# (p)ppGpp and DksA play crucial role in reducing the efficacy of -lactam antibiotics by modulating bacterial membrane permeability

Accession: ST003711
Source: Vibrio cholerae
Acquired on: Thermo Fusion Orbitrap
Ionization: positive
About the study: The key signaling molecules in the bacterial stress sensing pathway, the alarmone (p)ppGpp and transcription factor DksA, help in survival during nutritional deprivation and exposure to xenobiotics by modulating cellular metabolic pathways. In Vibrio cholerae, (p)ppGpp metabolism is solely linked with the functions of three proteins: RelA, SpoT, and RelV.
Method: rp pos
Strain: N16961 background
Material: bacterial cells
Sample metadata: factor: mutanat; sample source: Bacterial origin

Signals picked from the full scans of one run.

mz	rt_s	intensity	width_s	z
376.174	658	3.5e4	11	-
610.540	658	3.0e4	32	1
351.251	658	2.7e4	5	-
358.701	658	2.7e4	14	-
539.401	658	2.0e4	36	-
429.199	658	1.7e4	14	-
344.225	658	1.5e4	11	-
283.203	658	1.4e4	9	-
376.758	658	1.1e4	7	-
616.499	658	1.0e4	7	-
383.352	658	8.4e3	14	-
583.442	660	4.2e4	7	-
380.337	660	4.0e4	14	-
407.337	660	3.8e4	12	-
186.004	660	3.5e4	11	-
363.311	660	3.2e4	7	-
384.746	660	2.3e4	25	2
534.446	660	2.3e4	34	-
168.980	660	2.2e4	97	-
517.419	660	2.0e4	36	-
604.538	660	2.0e4	36	-
525.479	660	1.6e4	30	-
372.293	660	1.5e4	25	-
669.659	660	1.2e4	23	-
593.514	660	1.0e4	23	-
707.492	660	9.8e3	9	-
737.177	660	9.7e3	41	-
768.564	660	8.5e3	32	-
627.468	662	2.6e4	7	-
736.842	662	1.8e4	27	-
722.167	662	1.8e4	37	-
671.494	662	1.3e4	7	-
642.604	662	1.2e4	9	-
121.016	662	8.7e3	16	-
120.981	662	8.4e3	14	-
778.560	662	8.2e3	20	-
219.174	664	4.0e4	12	-
590.366	664	2.4e4	9	-
560.471	664	1.6e4	30	-
235.206	666	3.1e4	9	-
589.519	666	2.4e4	20	-
735.190	666	1.4e4	50	-
648.468	666	1.2e4	11	-
271.206	666	1.1e4	25	-
383.765	666	9.8e3	18	-
783.516	666	9.5e3	25	-
603.535	667	4.0e4	55	-
422.295	667	3.6e4	9	-
767.563	667	3.3e4	37	-
587.465	667	3.3e4	21	-
797.531	667	3.0e4	32	1
775.549	667	2.9e4	32	1
792.575	667	2.8e4	32	1
321.315	667	2.8e4	9	-
852.747	667	2.8e4	7	-
615.496	667	2.6e4	23	-
668.655	667	2.4e4	30	-
383.400	667	2.1e4	7	-
451.426	667	1.9e4	7	-
721.558	667	1.9e4	18	-
726.504	667	1.7e4	25	-
553.369	667	1.4e4	32	-
526.304	667	1.3e4	9	-
565.482	667	1.3e4	18	-
757.432	667	1.2e4	16	-
674.484	667	1.1e4	11	-
721.832	667	1.1e4	34	-
372.211	667	9.2e3	9	-
130.963	667	7.1e3	34	-
319.284	669	3.6e4	9	-
734.533	669	2.2e4	21	-
712.479	669	1.1e4	16	-
330.337	669	8.3e3	12	-
247.206	671	4.0e4	7	-
528.499	671	1.9e4	11	-
364.731	671	1.6e4	11	2
371.738	671	1.1e4	20	-
313.177	673	2.7e4	9	-
326.342	673	1.7e4	7	-
577.860	673	1.6e4	12	-
588.468	673	1.6e4	21	-
339.289	674	3.4e4	11	-
283.203	674	3.0e4	7	-
934.641	674	2.9e4	9	-
682.441	674	2.1e4	9	-
289.274	674	1.1e4	76	-
269.211	674	8.5e3	43	-
449.266	676	4.2e4	7	-
393.240	676	4.2e4	7	-
582.509	676	3.6e4	27	1
312.326	676	3.3e4	9	-
495.441	676	2.8e4	48	-
673.480	676	2.3e4	34	-
834.549	676	2.2e4	14	1
345.731	676	2.1e4	14	2
710.496	676	2.0e4	30	1
385.178	676	1.9e4	12	-
349.707	676	1.6e4	7	-
749.516	676	1.4e4	20	-
720.850	676	1.3e4	23	-
